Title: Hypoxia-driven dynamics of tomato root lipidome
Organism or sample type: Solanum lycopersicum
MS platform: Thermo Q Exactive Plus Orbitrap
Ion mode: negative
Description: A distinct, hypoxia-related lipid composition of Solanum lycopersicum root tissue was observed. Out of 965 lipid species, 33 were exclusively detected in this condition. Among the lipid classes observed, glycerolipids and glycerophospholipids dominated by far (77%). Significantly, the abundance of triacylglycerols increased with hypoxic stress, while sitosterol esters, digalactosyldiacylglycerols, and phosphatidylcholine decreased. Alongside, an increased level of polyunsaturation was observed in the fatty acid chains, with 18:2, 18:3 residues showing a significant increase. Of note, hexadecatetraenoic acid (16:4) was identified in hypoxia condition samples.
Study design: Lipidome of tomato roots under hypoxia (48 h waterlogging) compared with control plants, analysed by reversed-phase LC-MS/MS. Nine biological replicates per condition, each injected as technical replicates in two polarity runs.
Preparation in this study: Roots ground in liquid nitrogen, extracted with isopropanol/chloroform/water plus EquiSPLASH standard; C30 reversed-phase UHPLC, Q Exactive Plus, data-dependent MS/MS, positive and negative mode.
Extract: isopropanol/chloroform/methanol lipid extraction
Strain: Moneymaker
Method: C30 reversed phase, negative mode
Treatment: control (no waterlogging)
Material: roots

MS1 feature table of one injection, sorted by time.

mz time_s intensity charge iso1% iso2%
113.0226 708 8.3e4 - - -
131.0336 708 8.0e4 - - -
959.5942 710 3.4e5 1 59 20
117.9349 710 1.9e5 - - -
113.9874 710 2.6e5 - - -
146.9223 710 1.0e5 - - -
719.4867 711 1.8e5 1 41 13
695.5614 712 1.2e5 1 45 14
715.4554 712 6.2e4 - - -
112.9807 713 8.3e4 - - -
146.9222 713 1.0e5 - - -
226.9778 713 7.7e4 - - -
113.9874 714 3.0e5 - - -
741.4711 714 9.9e4 - - -
112.9460 714 8.6e4 - - -
158.9896 714 6.9e4 - - -
784.5130 715 4.8e5 1 46 13
669.4499 715 4.1e5 1 45 10
467.3292 715 2.2e5 1 28 28
726.5499 715 9.0e4 - - -
112.9800 715 8.7e4 - - -
113.0219 715 7.7e4 - - -
840.5448 716 1.8e5 1 45 -
581.3224 716 6.6e4 1 38 33
112.9873 716 6.3e4 - - -
116.9196 717 3.5e5 - - -
112.9447 717 9.6e4 - - -
814.5603 717 7.0e4 1 63 22
886.5348 717 3.7e5 1 57 24
146.9222 717 1.2e5 - - -
697.4720 717 8.5e4 1 24 -
116.9194 718 3.9e5 - - -
767.5310 718 1.7e5 1 48 14
134.8933 718 1.3e5 - - -
112.9802 718 9.5e4 - - -
112.9806 718 8.8e4 - - -
258.9005 718 8.2e4 - - -
114.9884 718 7.7e4 - - -
859.5334 719 3.2e5 1 51 18
145.9223 719 3.0e5 1 10 -
117.9349 719 2.6e5 - - -
113.0230 719 1.3e5 - - -
117.9176 719 1.0e5 - - -
134.8932 720 1.7e5 - - -
212.9101 721 1.5e5 - - -
146.9223 721 9.0e4 - - -
116.9196 723 3.2e5 - - -
313.0782 725 1.0e5 1 22 -
146.9224 725 9.4e4 - - -
239.0591 725 7.7e4 - - -
134.8932 725 2.5e5 - - -
134.8933 729 3.0e5 - - -
136.8903 729 1.0e5 - - -
146.9224 729 9.7e4 - - -
561.5226 730 9.1e4 1 34 -
829.5656 731 2.2e5 1 29 7
838.4333 731 6.8e4 1 65 25
701.4954 732 2.4e5 - - -
146.9224 733 9.2e4 - - -
831.5296 734 6.9e4 1 53 -
845.4272 735 2.3e5 1 43 15
103.0385 736 1.0e5 - - -
598.5051 737 1.9e5 1 44 9
117.9176 737 9.9e4 - - -
113.9248 738 1.4e5 - - -
146.9222 738 9.6e4 - - -
742.5023 738 2.9e5 1 41 13
666.4924 738 7.7e4 1 46 12
112.9799 738 8.8e4 - - -
595.4212 739 2.8e5 1 39 9
565.3197 740 6.5e4 1 55 15
112.9460 741 7.1e4 - - -
519.3298 741 1.3e5 1 30 -
116.9194 742 4.0e5 - - -
103.0385 742 1.0e5 - - -
664.4768 743 1.7e5 1 47 -
710.4662 743 1.6e5 1 49 -
596.4893 743 1.6e5 1 38 -
112.9800 744 1.1e5 - - -
112.9807 744 9.2e4 - - -
756.5179 745 1.1e5 1 40 13
112.9459 745 9.6e4 - - -
158.9896 745 6.7e4 - - -
146.9222 746 1.1e5 - - -
835.5576 746 7.0e4 - - -
771.5177 747 6.5e4 - - -
113.9247 748 1.7e5 - - -
113.0227 748 1.3e5 - - -
113.9874 750 3.5e5 - - -
117.9349 750 2.8e5 - - -
973.6098 750 2.0e5 1 60 21
112.9449 750 1.2e5 - - -
707.4867 750 1.1e5 1 32 -
859.5336 751 2.9e5 1 50 13
756.5623 751 6.7e4 - - -
113.9247 752 2.2e5 - - -
117.9348 753 3.3e5 - - -
776.5444 753 1.5e5 1 45 13
113.9247 755 2.4e5 - - -
142.9277 755 2.0e5 - - -
798.5280 755 1.1e5 1 53 -
112.9459 757 1.5e5 - - -
117.9348 758 4.0e5 - - -
226.9779 758 3.9e5 1 6 -
113.9247 758 2.6e5 - - -
112.9873 758 1.2e5 - - -
142.9277 758 2.2e5 - - -
683.4652 758 1.3e5 - - -
158.9895 758 1.0e5 - - -
221.8781 758 7.9e4 - - -
134.9204 758 6.0e4 - - -
786.5729 759 7.1e4 1 52 24
764.5228 759 1.2e5 - - -
130.9276 759 1.1e5 - - -
118.9254 759 8.9e4 - - -
159.9776 760 2.7e5 - - -
113.0229 760 1.8e5 - - -
145.9299 760 1.5e5 - - -
103.0385 760 1.1e5 - - -
112.9801 761 1.6e5 - - -
160.9172 761 1.0e5 - - -
156.9798 761 4.1e5 - - -
130.9276 761 1.0e5 - - -
131.0336 761 8.8e4 - - -
772.5130 762 5.1e5 1 43 14
145.9223 762 5.0e5 1 12 -
113.9874 762 4.7e5 - - -
117.9272 762 3.7e5 - - -
189.9202 762 3.3e5 - - -
117.9176 762 1.7e5 - - -
739.5399 762 1.4e5 - - -
200.8580 762 1.3e5 - - -
259.9004 762 9.0e4 - - -
218.8772 762 7.9e4 - - -
684.4685 762 6.2e4 - - -
133.9222 763 2.4e5 1 11 -
114.9326 763 1.6e5 - - -
101.9322 763 1.5e5 1 8 -
113.0237 763 1.3e5 - - -
112.9803 763 1.6e5 - - -
131.9142 763 1.2e5 1 14 -
117.9349 764 4.0e5 - - -
258.9005 764 3.8e5 - - -
160.9726 764 2.4e5 - - -
784.5131 764 2.3e5 1 45 -
793.5137 764 2.1e5 1 48 16
220.8768 764 1.3e5 - - -
213.9099 764 7.5e4 - - -
113.9247 765 3.0e5 - - -
134.8933 765 2.6e5 - - -
112.9805 765 1.5e5 - - -
114.9884 765 9.4e4 - - -
752.5231 765 3.6e5 1 44 -
112.9456 765 1.4e5 - - -
589.3719 766 6.5e4 1 45 -
475.3788 767 2.1e5 - - -
248.9600 767 1.3e5 - - -
112.9444 767 1.0e5 - - -
158.9897 767 7.6e4 - - -
145.0493 768 1.8e5 - - -
131.0335 770 7.2e4 - - -
113.9874 772 2.5e5 - - -
113.0237 774 6.9e4 - - -
113.0228 775 8.4e4 - - -
113.9874 775 2.1e5 - - -
764.5451 776 1.3e5 1 45 -
476.3822 776 7.1e4 - - -
145.0493 778 1.6e5 - - -
806.5714 778 6.2e4 - - -
761.5244 779 1.4e5 1 23 -
742.5440 780 6.0e4 - - -
132.9221 781 4.9e5 - - -
733.5025 781 8.3e4 - - -
100.9320 783 3.1e5 - - -
891.5439 783 8.2e4 1 53 18
688.4917 784 3.5e5 1 32 8
767.5304 784 7.1e4 1 49 20
113.9874 785 2.3e5 - - -
797.5415 786 8.7e4 - - -
112.9799 786 7.4e4 - - -
117.9349 787 1.4e5 - - -
112.9447 788 8.3e4 - - -
788.5352 788 1.8e5 1 18 -
100.9321 790 4.5e5 - - -
146.9223 790 1.2e5 - - -
791.5638 790 7.6e4 - - -
145.0493 791 1.7e5 - - -
790.5605 791 1.6e5 - - -
103.0385 792 1.1e5 - - -
113.9874 792 3.3e5 - - -
113.0235 792 1.1e5 - - -
529.5302 793 9.9e4 - - -
835.5339 795 4.9e5 1 51 14
642.5195 795 1.6e5 - - -
592.5283 795 1.4e5 1 40 9
397.3684 795 1.2e5 - - -
565.5093 795 8.9e4 1 38 31
156.9798 796 2.5e5 - - -
987.6253 796 1.6e5 1 61 -
113.0235 796 1.3e5 - - -
